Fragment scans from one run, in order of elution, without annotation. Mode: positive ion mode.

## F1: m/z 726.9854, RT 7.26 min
mz,intensity
724.2457,100
724.4970,85
685.4373,82
723.9955,81
724.7479,54
709.7368,47
709.9865,42
686.4407,37
709.4865,35
725.0002,27
710.2365,24
725.2513,12
710.4883,11
687.4442,10
723.4911,7
723.7424,7
710.7369,3

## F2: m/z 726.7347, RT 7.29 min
mz,intensity
724.2469,100
724.4971,76
723.9963,67
685.4380,65
724.7479,54
709.9855,36
686.4394,35
709.7360,34
709.4841,32
710.2377,25
724.9977,22
710.4908,9
723.7418,8
687.4430,7
723.4928,5
710.7370,4

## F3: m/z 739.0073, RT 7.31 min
mz,intensity
724.2438,100
739.0096,97
724.4977,81
723.9957,75
735.5035,72
735.7526,55
724.7490,54
735.2536,33
736.0072,29
709.7347,25
709.4832,21
709.9832,21
724.9996,20
720.7418,15
519.2534,14
214.9463,12
736.4858,11
587.5420,9

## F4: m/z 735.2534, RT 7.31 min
mz,intensity
735.2493,100
724.2444,26
214.9469,17
723.9915,16
254.9644,16
720.9988,15
709.7393,15
720.7391,12
587.5527,12
194.9791,11
228.9653,11
519.2517,11
186.9688,11
720.4971,11
409.7571,10
733.2843,9
721.2476,9
554.8693,9

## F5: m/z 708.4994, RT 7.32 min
mz,intensity
554.3678,100
438.2859,97
607.3890,95
551.3305,94
409.2611,89
435.2716,86
496.3257,83
679.4596,83
554.8718,80
428.2086,80
641.4299,80
467.3015,77
228.9655,69
663.4554,66
525.3399,64
214.9518,64
254.9617,63
612.4162,63

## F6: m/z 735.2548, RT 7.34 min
mz,intensity
735.2518,100
724.4989,42
519.2620,29
723.9940,23
724.2477,17
587.5491,15
254.9662,15
612.4143,15
720.9946,13
731.7555,12
228.9642,11
214.9446,11
525.3378,11
240.9497,10
554.3697,10
691.5063,10
172.9534,10
467.3150,10

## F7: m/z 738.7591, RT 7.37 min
mz,intensity
738.7568,100
724.2478,84
724.4993,76
735.5024,74
735.2512,72
735.7571,46
724.7469,41
723.9969,40
735.0041,26
736.0058,15
587.5504,13
720.7415,13
519.2597,12
724.9995,10
709.7354,10
709.4875,10
709.9852,9
721.0007,7

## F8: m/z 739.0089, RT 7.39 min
mz,intensity
724.2479,100
724.4989,88
739.0087,81
735.5056,79
723.9958,77
735.7561,59
724.7474,50
735.2581,42
736.0035,32
709.7383,27
725.0000,24
709.9878,24
519.2559,23
709.4773,14
587.5477,14
736.2543,11
725.2454,11
735.0025,11

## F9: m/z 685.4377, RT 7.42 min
mz,intensity
685.4377,100
519.2581,1
172.9531,1
228.9663,1
254.9655,1
214.9461,1
132.9576,1
176.9877,1
683.4153,1

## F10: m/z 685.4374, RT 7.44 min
mz,intensity
685.4371,100
519.2601,1
104.9598,1
184.8629,1
553.4573,1
186.9723,1
520.2650,1
228.9615,1
683.5624,1
299.0466,1
268.9818,1
128.9248,1

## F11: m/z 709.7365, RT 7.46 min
mz,intensity
709.7363,100
380.2393,2
641.4318,2
409.2570,2
467.2972,2
583.3923,2
554.3648,2
525.3448,2
438.2832,2
496.3275,2
214.9480,2
554.8690,2
495.2605,2
607.3914,2
473.9774,1
670.4573,1
663.4548,1
641.9424,1

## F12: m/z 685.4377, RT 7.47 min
mz,intensity
685.4371,100
519.2570,2
172.9543,1
104.9575,1
240.9525,1
683.4135,1
553.4540,1
176.0390,1
520.2703,1
254.9629,1
619.4620,1
682.4561,1
228.9649,1
176.9928,1

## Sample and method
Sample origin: Paenibacillus
Acquired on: impact HD
Material: bacterial culture extract
Treatment: no additive
Time: 48 h
Medium: BHI
Study: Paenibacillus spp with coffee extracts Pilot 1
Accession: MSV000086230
